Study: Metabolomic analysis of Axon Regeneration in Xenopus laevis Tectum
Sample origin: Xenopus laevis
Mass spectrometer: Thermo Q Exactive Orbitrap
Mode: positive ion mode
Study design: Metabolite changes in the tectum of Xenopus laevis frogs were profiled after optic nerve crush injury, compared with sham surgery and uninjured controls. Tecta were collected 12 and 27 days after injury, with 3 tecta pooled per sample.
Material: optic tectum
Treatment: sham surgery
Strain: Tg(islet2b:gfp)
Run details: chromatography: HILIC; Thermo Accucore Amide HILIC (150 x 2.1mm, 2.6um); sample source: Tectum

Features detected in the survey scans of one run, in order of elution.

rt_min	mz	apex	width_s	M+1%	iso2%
14.76	337.1454	1.5e5	4	25	-
14.76	314.3044	1.5e5	4	15	-
14.76	81.9883	1.5e5	4	-	-
14.76	205.1906	1.5e5	4	-	-
14.76	108.0809	1.5e5	3	-	-
14.76	193.1332	1.4e5	4	17	-
14.76	344.2269	1.4e5	4	12	-
14.76	150.1274	1.4e5	4	-	-
14.76	365.1563	1.4e5	3	-	-
14.76	331.2082	1.3e5	3	21	-
14.76	101.1076	1.3e5	5	-	-
14.76	493.3124	1.3e5	4	40	-
14.76	106.0653	1.3e5	3	-	-
14.76	132.0030	1.3e5	4	-	-
14.76	280.2992	1.3e5	4	-	-
14.76	537.3384	1.3e5	4	38	-
14.76	94.0655	1.3e5	5	-	-
14.76	270.2784	1.3e5	4	23	-
14.76	340.3201	1.3e5	4	21	-
14.76	409.1822	1.3e5	4	-	-
14.76	321.1302	1.2e5	4	25	-
14.76	389.1766	1.2e5	4	32	-
14.76	254.2835	1.2e5	4	-	-
14.76	391.1922	1.2e5	4	27	-
14.76	318.2782	1.2e5	4	29	-
14.76	708.4875	1.2e5	4	35	-
14.76	330.3146	1.2e5	4	30	-
14.76	228.2681	1.2e5	4	-	-
14.76	255.1560	1.2e5	4	-	-
14.76	302.2834	1.1e5	4	32	-
14.76	87.0921	1.1e5	4	-	-
14.76	356.3148	1.1e5	4	-	-
14.76	453.2085	1.1e5	4	-	-
14.76	509.2862	1.1e5	3	35	-
14.76	233.2007	1.1e5	4	18	-
14.76	122.0964	1.1e5	4	-	-
14.76	240.1799	1.1e5	4	-	-
14.76	729.4166	1.1e5	4	36	-
14.76	160.1329	1.1e5	4	-	-
14.76	233.0780	1.0e5	3	-	-
14.76	71.0735	1.0e5	5	-	-
14.76	114.1278	1.0e5	4	-	-
14.76	120.0808	1.0e5	3	-	-
14.76	129.1385	1.0e5	4	-	-
14.76	156.0418	9.9e4	4	-	-
14.76	127.1229	9.8e4	4	-	-
14.76	581.3645	9.8e4	4	34	-
14.76	488.3568	9.7e4	5	-	-
14.76	308.2423	9.7e4	5	-	-
14.76	371.0913	9.5e4	4	39	-
14.76	202.1797	9.5e4	4	-	-
14.76	114.0663	9.4e4	4	-	-
14.76	625.3906	8.9e4	4	27	-
14.76	368.3513	8.8e4	4	23	-
14.76	326.3772	8.7e4	4	-	-
14.76	196.1441	8.6e4	4	-	-
14.76	169.1695	8.6e4	4	-	-
14.76	370.3669	8.6e4	4	-	-
14.76	631.2997	8.5e4	4	-	-
14.76	388.2529	8.4e4	4	-	-
14.76	140.0679	8.4e4	4	-	-
14.76	449.2862	8.3e4	3	-	-
14.76	432.2793	8.3e4	4	-	-
14.76	348.3251	8.2e4	4	-	-
14.76	368.4241	8.2e4	4	-	-
14.76	173.0781	8.0e4	4	-	-
14.76	117.1023	8.0e4	4	-	-
14.76	587.2732	7.9e4	3	25	36
14.76	393.2083	7.9e4	4	-	-
14.76	136.1119	7.8e4	4	-	-
14.76	186.1849	7.8e4	4	-	-
14.76	228.2317	7.8e4	4	-	-
14.76	242.9249	7.7e4	4	-	-
14.76	250.2006	7.6e4	4	-	-
14.76	669.4166	7.6e4	4	31	-
14.76	773.4430	7.5e4	4	61	-
14.76	193.1809	7.3e4	4	-	-
14.76	336.2734	7.3e4	4	13	-
14.76	272.2940	7.2e4	4	-	-
14.76	520.3316	7.2e4	4	-	-
14.76	169.1332	7.2e4	4	-	-
14.76	212.1487	7.1e4	4	-	-
14.76	155.1539	7.1e4	4	-	-
14.76	144.1380	7.1e4	4	-	-
14.76	174.1485	7.0e4	3	-	-
14.76	296.2424	7.0e4	4	-	-
14.76	195.1223	6.9e4	4	-	-
14.76	148.1329	6.9e4	4	-	-
14.76	437.2345	6.9e4	4	-	-
14.76	465.2601	6.8e4	4	-	-
14.76	497.2344	6.7e4	4	-	-
14.76	87.0939	6.6e4	4	-	-
14.76	277.1042	6.6e4	3	-	-
14.76	713.4430	6.5e4	4	-	-
14.76	188.1641	6.5e4	4	-	-
14.76	141.1019	6.4e4	4	-	-
14.76	328.3200	6.4e4	3	-	-
14.76	158.9637	6.3e4	4	-	-
14.76	752.5129	6.3e4	4	60	-
14.76	183.1489	6.2e4	3	-	-
